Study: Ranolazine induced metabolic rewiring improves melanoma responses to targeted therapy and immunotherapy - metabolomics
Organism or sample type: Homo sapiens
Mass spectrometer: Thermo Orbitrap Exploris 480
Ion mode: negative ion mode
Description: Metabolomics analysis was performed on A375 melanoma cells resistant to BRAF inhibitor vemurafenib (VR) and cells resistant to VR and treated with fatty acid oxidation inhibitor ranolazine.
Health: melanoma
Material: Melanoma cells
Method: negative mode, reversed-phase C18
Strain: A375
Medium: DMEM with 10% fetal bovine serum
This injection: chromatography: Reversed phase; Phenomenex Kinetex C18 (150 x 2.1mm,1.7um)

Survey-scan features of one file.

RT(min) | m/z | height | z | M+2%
0.63 | 146.046 | 2.4e7 | 1 | -
0.63 | 188.056 | 7.0e6 | - | -
0.63 | 280.036 | 2.9e6 | - | -
0.63 | 412.882 | 2.6e6 | - | -
0.63 | 171.006 | 2.1e6 | - | -
0.63 | 168.043 | 2.0e6 | - | -
0.63 | 218.035 | 1.9e6 | - | -
0.63 | 128.035 | 1.5e6 | - | -
0.63 | 132.030 | 1.5e6 | - | -
0.63 | 510.859 | 9.9e5 | - | -
0.63 | 229.012 | 9.2e5 | - | -
0.63 | 96.970 | 1.9e8 | 1 | 1
0.63 | 134.943 | 1.8e7 | - | -
0.63 | 216.928 | 1.0e7 | - | -
0.63 | 308.099 | 6.0e6 | 1 | -
0.63 | 314.905 | 4.5e6 | - | -
0.63 | 198.918 | 3.2e6 | - | -
0.63 | 117.019 | 2.5e6 | - | -
0.63 | 163.840 | 1.4e6 | - | -
0.63 | 266.005 | 9.4e5 | - | -
0.64 | 94.925 | 4.1e7 | - | -
0.64 | 154.928 | 1.7e7 | - | -
0.64 | 215.033 | 1.2e7 | 1 | 28
0.64 | 212.887 | 1.0e7 | - | -
0.64 | 214.884 | 7.4e6 | - | -
0.64 | 156.925 | 6.1e6 | - | -
0.64 | 136.918 | 1.6e6 | - | -
0.64 | 204.004 | 1.6e6 | - | -
0.64 | 274.840 | 1.5e6 | - | -
0.64 | 165.837 | 1.3e6 | - | -
0.64 | 450.760 | 1.2e6 | - | -
0.64 | 164.840 | 9.7e5 | - | -
0.64 | 272.843 | 4.5e6 | - | -
0.64 | 270.845 | 4.3e6 | - | -
0.64 | 330.801 | 4.1e6 | - | -
0.64 | 328.804 | 2.7e6 | - | -
0.64 | 234.869 | 2.6e6 | - | -
0.64 | 388.760 | 2.5e6 | - | -
0.64 | 332.798 | 1.9e6 | - | -
0.64 | 528.656 | 1.7e6 | - | -
0.64 | 390.757 | 1.7e6 | - | -
0.64 | 386.763 | 1.6e6 | - | -
0.64 | 642.576 | 1.1e6 | - | -
0.64 | 227.399 | 1.1e6 | - | -
0.64 | 588.612 | 1.0e6 | - | -
0.64 | 162.842 | 9.2e5 | - | -
0.65 | 94.925 | 6.6e7 | - | -
0.65 | 268.801 | 2.9e7 | - | -
0.65 | 270.798 | 1.8e7 | - | -
0.65 | 266.804 | 1.7e7 | - | -
0.65 | 150.887 | 1.0e7 | - | -
0.65 | 152.884 | 9.9e6 | - | -
0.65 | 210.842 | 8.2e6 | - | -
0.65 | 326.760 | 7.5e6 | - | -
0.65 | 208.845 | 6.9e6 | - | -
0.65 | 502.633 | 6.3e6 | - | -
0.65 | 328.757 | 6.0e6 | - | -
0.65 | 272.795 | 6.0e6 | - | -
0.65 | 444.674 | 5.7e6 | - | -
0.65 | 442.677 | 5.3e6 | - | -
0.65 | 386.715 | 4.5e6 | - | -
0.65 | 504.630 | 4.4e6 | - | -
0.65 | 384.718 | 4.4e6 | - | -
0.65 | 560.591 | 4.4e6 | - | -
0.65 | 500.636 | 4.4e6 | - | -
0.65 | 562.588 | 4.0e6 | - | -
0.65 | 212.839 | 3.9e6 | - | -
0.65 | 446.671 | 3.7e6 | - | -
0.65 | 324.763 | 3.4e6 | - | -
0.65 | 154.881 | 3.3e6 | - | -
0.65 | 558.594 | 3.2e6 | - | -
0.65 | 330.754 | 2.8e6 | - | -
0.65 | 284.775 | 2.3e6 | - | -
0.65 | 388.712 | 2.3e6 | - | -
0.65 | 440.680 | 2.2e6 | - | -
0.65 | 506.627 | 2.1e6 | - | -
0.65 | 618.550 | 2.0e6 | - | -
0.65 | 794.423 | 1.9e6 | - | -
0.65 | 526.659 | 1.9e6 | - | -
0.65 | 382.721 | 1.9e6 | - | -
0.65 | 796.420 | 1.8e6 | - | -
0.65 | 564.585 | 1.7e6 | - | -
0.65 | 586.615 | 1.7e6 | - | -
0.65 | 352.783 | 1.7e6 | - | -
0.65 | 236.866 | 1.7e6 | - | -
0.65 | 468.700 | 1.7e6 | - | -
0.65 | 350.786 | 1.6e6 | - | -
0.65 | 410.742 | 1.6e6 | - | -
0.65 | 792.426 | 1.6e6 | - | -
0.65 | 644.573 | 1.4e6 | - | -
0.65 | 286.772 | 1.4e6 | - | -
0.65 | 470.697 | 1.4e6 | - | -
0.65 | 294.825 | 1.3e6 | - | -
0.65 | 798.417 | 1.3e6 | - | -
0.65 | 576.565 | 1.3e6 | - | -
0.65 | 574.602 | 1.2e6 | - | -
0.65 | 603.581 | 1.1e6 | - | -
0.65 | 282.778 | 1.1e6 | - | -
0.65 | 274.792 | 1.0e6 | - | -
0.65 | 578.562 | 9.4e5 | - | -
